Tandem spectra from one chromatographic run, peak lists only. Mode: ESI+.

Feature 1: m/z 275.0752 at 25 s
strong (>30%): 275.074 159.028
medium (5-30%): 257.114 232.928 84.082
weak (<5%): 257.076 250.939 239.103 221.093 216.123 214.974 204.933 186.923 173.129 169.097 169.061 158.928 133.032 130.086 129.102 128.071 125.071 116.071 115.037 102.092 97.029 84.960 84.045

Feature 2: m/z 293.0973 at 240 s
strong (>30%): 293.097 217.082
medium (5-30%): 233.097 229.074 120.988
weak (<5%): 265.107 247.090 235.093 231.098 217.103 195.101 194.159 193.123 123.117 119.132 116.071 102.977 97.004 90.977

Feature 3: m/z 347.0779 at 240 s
strong (>30%): 249.110
medium (5-30%): 265.105 247.094
weak (<5%): 347.079 334.710 329.214 329.066 317.160 311.057 301.118 267.157 249.149 231.099 149.952 129.978 116.071 86.097

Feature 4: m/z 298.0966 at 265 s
strong (>30%): 275.081 247.086 229.075
medium (5-30%): 293.092 257.070 231.091 213.080 211.064
weak (<5%): 298.097 280.210 252.091 239.060 199.064 195.070

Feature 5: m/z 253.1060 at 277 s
strong (>30%): 253.104
medium (5-30%): 236.089 235.179 235.152 235.131 207.156
weak (<5%): 236.279 216.194 215.921 211.898 210.109 207.187 207.137 193.121 193.083 189.127 165.090 151.074 99.043 95.086 95.049

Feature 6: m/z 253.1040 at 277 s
strong (>30%): 253.104
medium (5-30%): 236.090 235.180 235.132 207.157 207.137
weak (<5%): 245.299 235.152 210.110 193.122 193.083 98.024

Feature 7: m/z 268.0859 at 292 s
strong (>30%): 263.080 245.070 227.059
medium (5-30%): 209.049 171.033
weak (<5%): 268.086 250.075 189.044 183.033 153.023

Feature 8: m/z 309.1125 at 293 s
strong (>30%): 263.080 245.070
medium (5-30%): 227.059
weak (<5%): 291.197 286.096 268.086 209.048 189.043 171.033 81.071

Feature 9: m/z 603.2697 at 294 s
strong (>30%): 415.164 263.080 245.070
medium (5-30%): 227.059
weak (<5%): 415.083 397.156 255.059 245.096 245.044 209.049 190.156

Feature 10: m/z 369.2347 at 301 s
strong (>30%): 351.229 333.219
medium (5-30%): 351.265 315.206 251.139
weak (<5%): 333.256 307.190 233.129 105.070 93.963

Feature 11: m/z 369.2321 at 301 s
strong (>30%): 369.228 351.229
medium (5-30%): 333.219
weak (<5%): 351.265 333.254 333.183 315.206 309.684 305.223 251.138 247.141 233.129 195.098 181.086 98.865 81.071

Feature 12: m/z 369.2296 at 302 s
strong (>30%): 369.228 351.228
medium (5-30%): 333.218
weak (<5%): 351.262 333.254 333.181 325.189 315.206 307.239 307.189 287.210 261.192 251.139 233.129 195.099 193.896 174.093 137.097 110.841

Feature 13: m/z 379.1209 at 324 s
strong (>30%): 297.146 251.141
medium (5-30%): 379.120 333.115 315.157 299.162 269.153 253.159 229.160
weak (<5%): 364.731 331.740 153.090 119.086 91.924

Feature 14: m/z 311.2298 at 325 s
strong (>30%): 293.223
medium (5-30%): 311.234 275.213 125.097
weak (<5%): 257.190 247.215 223.145 177.140 165.128 163.112 151.112 149.097 147.117 139.112 135.117 133.101 131.086 121.101 119.086 109.102 107.086 95.086 95.050 93.071 91.055 83.086 81.071 79.055

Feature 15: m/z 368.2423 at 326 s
strong (>30%): 368.245 350.231 333.204 332.186 196.095 195.100
medium (5-30%): 351.213 350.196 315.192 314.174 302.175 233.115 210.111 194.081 176.071 138.055 81.071
weak (<5%): 332.225 327.162 322.022 309.684 286.182 195.138 181.083 148.113 121.101 95.086 93.071

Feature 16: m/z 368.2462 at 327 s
strong (>30%): 368.241 350.232 333.203 332.186 195.099
medium (5-30%): 351.214 350.196 315.193 314.175 233.115 210.110 196.095 194.081 176.070 138.055 81.071
weak (<5%): 332.226 309.662 302.175 213.149 209.115 195.139 177.127 147.118 120.045 97.065 95.086 79.055

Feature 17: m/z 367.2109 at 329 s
strong (>30%): 367.210
medium (5-30%): 349.207 331.201 270.110
weak (<5%): 349.251 322.202 321.184 313.180 309.701 303.206 283.023 237.827 211.149 132.879 90.978

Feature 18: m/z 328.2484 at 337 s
strong (>30%): 328.247 293.211 214.144 196.133 142.123
medium (5-30%): 310.237 292.228 282.243 277.097 275.201 259.086 241.075 184.133 173.118 165.128 155.107 154.123 151.112 140.107 139.112 125.097 124.113 107.086 99.081 97.102 95.086 93.071 81.071

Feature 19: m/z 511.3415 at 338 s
strong (>30%): 511.340 493.329
medium (5-30%): 475.319 295.203 182.117 154.123
weak (<5%): 470.214 457.309 444.162 437.907 430.848 396.251 395.256 365.245 333.714 323.234 321.219 251.176 237.159 191.156 168.066 116.071 96.888

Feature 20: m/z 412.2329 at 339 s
strong (>30%): 412.230 394.222 279.232
medium (5-30%): 394.273 380.243 376.260 376.211 295.227 277.216 259.205 161.133 151.112 125.096 109.102 99.081 95.086 93.070 81.071
weak (<5%): 367.211 358.203 349.202 206.117 179.143 173.134 170.118 135.081 107.086 79.055

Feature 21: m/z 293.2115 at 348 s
strong (>30%): 293.210 275.201 151.112 95.050
medium (5-30%): 257.190 223.133 177.128 163.112 149.097 145.101 137.096 135.117 133.101 131.086 123.081 121.102 119.086 111.081 109.102 107.086 105.070 99.081 95.086 93.071 91.055 83.086 81.070 79.055

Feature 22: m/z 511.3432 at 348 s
strong (>30%): 511.340 493.328
medium (5-30%): 475.318
weak (<5%): 457.488 457.310 365.246 321.220 309.217 293.222 281.188 237.162

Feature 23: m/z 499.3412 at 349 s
strong (>30%): 481.329 309.218
medium (5-30%): 499.341 463.317 291.207
weak (<5%): 445.310 435.327 402.755 381.239 363.230 309.269 309.186 302.686 293.223 279.207 263.212 226.953 223.145 213.832 158.965 155.107 154.123 90.977

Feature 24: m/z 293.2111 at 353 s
strong (>30%): 293.210 275.201 163.112 151.112 95.050
medium (5-30%): 257.190 223.134 177.128 149.096 145.101 137.096 133.102 131.086 125.097 123.081 121.102 119.086 109.102 107.086 105.070 99.081 95.086 93.071 91.055 90.977 83.086 81.071 79.055

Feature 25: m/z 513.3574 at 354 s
strong (>30%): 513.355
medium (5-30%): 495.344 477.333 459.325
weak (<5%): 478.500 460.041 409.274 403.072 395.256 379.260 377.244 365.246 361.251 350.376 347.235 323.234 309.219 305.224 293.222 291.209 279.153 275.213 237.162 210.150 191.155 145.102 95.087 81.071

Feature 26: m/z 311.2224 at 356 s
strong (>30%): 293.212 275.200 270.114 179.107 161.096 141.128 95.086 93.070 81.071
medium (5-30%): 257.190 177.128 165.128 159.117 156.077 156.011 151.112 139.112 135.117 133.102 125.097 121.102 119.086 109.102 107.086 105.070 99.081 95.050 83.086

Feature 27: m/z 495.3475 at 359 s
strong (>30%): 495.347 477.334
medium (5-30%): 459.324
weak (<5%): 459.268 450.289 441.314 390.160 378.754 365.244 361.208 293.110 251.176 237.160 229.039 207.186 191.155

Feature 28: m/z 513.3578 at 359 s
strong (>30%): 513.355 495.344 323.233
medium (5-30%): 477.333 459.323 307.238 305.223
weak (<5%): 467.237 449.333 377.242 365.242 363.230 351.223 337.249 323.272 323.194 293.223 291.207 289.228 287.213 237.161 229.076 219.150 191.155 187.145 172.135 95.086 91.923

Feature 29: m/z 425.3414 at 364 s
strong (>30%): 425.340 407.329
medium (5-30%): 389.318 237.196
weak (<5%): 407.386 407.212 389.278 371.308 371.260 353.246 337.186 335.220 333.255 293.223 288.922 279.208 265.229 225.074 220.935 219.186 207.187 191.155 166.148 165.140 90.977 81.071

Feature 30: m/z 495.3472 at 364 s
strong (>30%): 495.345 477.334
medium (5-30%): 459.323 365.244 237.160
weak (<5%): 441.315 421.271 349.251 347.233 323.200 293.223 229.040 219.152 191.154 144.083 133.101 131.087 125.097 91.924 86.934 81.071

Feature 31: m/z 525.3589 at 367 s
strong (>30%): 525.357 507.345
medium (5-30%): 489.335
weak (<5%): 507.235 471.323 430.163 351.230 339.229 237.163 91.056

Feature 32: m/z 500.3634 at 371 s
strong (>30%): 293.211 240.196
medium (5-30%): 482.351 464.339 311.223 222.185 172.133 154.123
weak (<5%): 464.282 379.249 312.217 309.686 275.201 223.133 211.133 139.112 137.096 119.086 117.070 109.102 97.101 95.086 95.049 86.097 84.082 83.087 81.071

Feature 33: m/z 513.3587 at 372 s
strong (>30%): 513.359 495.345 395.255
medium (5-30%): 477.335 467.238 379.260 377.245 323.234 187.145 155.107 95.086
weak (<5%): 499.446 477.276 459.323 410.391 359.234 341.249 328.363 283.116 278.179 203.139 170.118 137.097 123.080 107.086 85.029 81.071

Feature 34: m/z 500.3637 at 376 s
strong (>30%): 293.211 240.196
medium (5-30%): 500.368 482.353 464.337 222.185 172.133 154.123
weak (<5%): 464.275 311.222 280.228 275.200 223.133 214.145 211.134 163.112 149.097 125.097 119.086 111.081 109.102 107.086 97.102 95.086 95.050 93.071 86.097 81.071

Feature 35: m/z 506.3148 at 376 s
strong (>30%): 506.312 362.233
medium (5-30%): 348.217 344.223 334.202 326.212 248.129
weak (<5%): 488.304 330.207 316.190 309.681 298.180 230.117 95.086 86.096

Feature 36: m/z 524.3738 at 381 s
strong (>30%): 524.373
medium (5-30%): 506.363 496.375 478.365 461.338 367.261
weak (<5%): 506.295 479.351 478.427 443.331 410.144 365.242 353.245 351.223 347.233 335.233 319.241 293.223 237.162 134.046 91.923

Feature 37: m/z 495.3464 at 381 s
strong (>30%): 495.345 477.334
medium (5-30%): 459.324 293.223
weak (<5%): 469.845 441.310 427.268 391.262 379.260 377.245 365.245 363.225 347.230 337.251 336.220 323.233 307.240 305.225 291.208 275.213 264.197 237.161 198.952 183.115 101.007 97.976 81.071

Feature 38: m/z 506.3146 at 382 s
strong (>30%): 348.217
medium (5-30%): 506.316 334.202 330.207
weak (<5%): 488.317 470.300 453.230 435.234 362.232 348.264 348.250 312.197 309.691 302.212 234.112 194.118 178.122

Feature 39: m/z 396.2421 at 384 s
strong (>30%): 378.228
medium (5-30%): 378.280 360.218 351.213 342.209 339.271 333.204 264.198 252.180 233.115 208.134 195.100 147.082 95.086

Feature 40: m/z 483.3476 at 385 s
strong (>30%): 483.346 465.333
medium (5-30%): 447.323 437.229
weak (<5%): 465.272 429.314 367.218 365.245 363.393 351.230 347.235 335.237 333.219 330.169 305.223 293.223 275.211 265.119 261.162 223.145 205.134 177.140 139.124 139.113 137.108 109.102 95.087 91.923

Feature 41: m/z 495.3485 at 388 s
strong (>30%): 495.345 477.334
medium (5-30%): 459.324 336.217
weak (<5%): 431.712 377.244 363.229 359.238 334.062 328.952 323.235 321.221 314.881 293.224 291.209 275.176 264.197 263.213 237.161 226.164 194.118 176.108 161.096 122.097 109.102 91.921 81.071 81.035

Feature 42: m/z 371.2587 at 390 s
strong (>30%): 371.257 353.248 85.066
medium (5-30%): 335.238 317.226 271.170 253.195 225.164 221.153 211.148 199.148 197.133 193.159 185.133 183.149 183.117 169.102 165.139 159.117 157.102 145.102 123.081 119.086 107.086 99.081 95.086 93.070 81.071

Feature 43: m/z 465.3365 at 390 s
strong (>30%): 465.336 447.323
medium (5-30%): 429.313
weak (<5%): 447.371 351.228 305.222 293.221 279.206 267.207 249.198 223.145 139.124 135.118 81.071

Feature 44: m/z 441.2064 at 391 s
strong (>30%): 441.206 323.233 211.094
medium (5-30%): 423.323 405.311 379.209 305.223 271.116 253.105 209.115
weak (<5%): 423.239 397.236 388.253 387.254 370.244 369.242 351.230 342.250 334.206 323.273 307.238 231.138 225.111 165.139 115.123 107.086 99.081 95.086

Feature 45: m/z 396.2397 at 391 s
strong (>30%): 396.236 378.225
medium (5-30%): 378.283 333.204
weak (<5%): 378.183 364.210 360.218 351.215 314.241 252.160 208.133 195.099 180.139 123.081 81.049 77.076

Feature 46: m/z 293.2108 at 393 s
strong (>30%): 293.210 275.201 151.112 95.050
medium (5-30%): 257.189 223.134 177.128 165.127 163.112 159.116 149.096 145.101 135.117 131.085 125.096 123.080 121.101 119.085 109.101 107.086 105.070 99.081 95.086 93.070 91.054 83.086 81.071 79.055

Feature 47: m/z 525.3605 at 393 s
strong (>30%): 525.355
medium (5-30%): 507.345 281.222 263.212 197.129 179.119
weak (<5%): 489.334 365.247 309.670 307.240 307.203 293.222 293.188 289.227 289.193 275.177 253.193 247.180 211.932 209.203 154.121 99.095 81.071

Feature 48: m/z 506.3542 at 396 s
strong (>30%): 194.118
medium (5-30%): 506.352 488.311 176.107
weak (<5%): 362.233 355.264 344.223 334.238 334.202 290.211 245.139 189.113 163.112 139.112 125.096 108.126 107.086 99.081 97.102 95.086 83.086 81.071

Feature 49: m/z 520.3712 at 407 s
strong (>30%): 208.133
medium (5-30%): 520.371 348.217 190.123
weak (<5%): 362.238 330.209 189.112 162.127 133.086 125.097 107.085 99.080 97.101 92.049 89.059 83.085

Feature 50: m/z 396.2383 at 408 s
strong (>30%): 396.236 378.226
medium (5-30%): 378.276 343.227 333.204 269.191 195.099
weak (<5%): 378.176 360.223 360.182 351.216 325.217 315.193 309.671 208.134 125.095 119.086

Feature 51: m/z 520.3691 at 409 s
strong (>30%): 208.133 190.123
medium (5-30%): 520.368
weak (<5%): 348.217 189.112 133.086 125.096 99.080 97.102 89.060 83.085

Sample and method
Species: Mus musculus
Acquired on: Q Exactive
This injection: material: feces; health: healthy; method: C18 reverse phase, positive ESI, Q Exactive; treatment: iron-enriched diet (0.6% Fe); extract: methanol-water (4:1); time: day 75
Study: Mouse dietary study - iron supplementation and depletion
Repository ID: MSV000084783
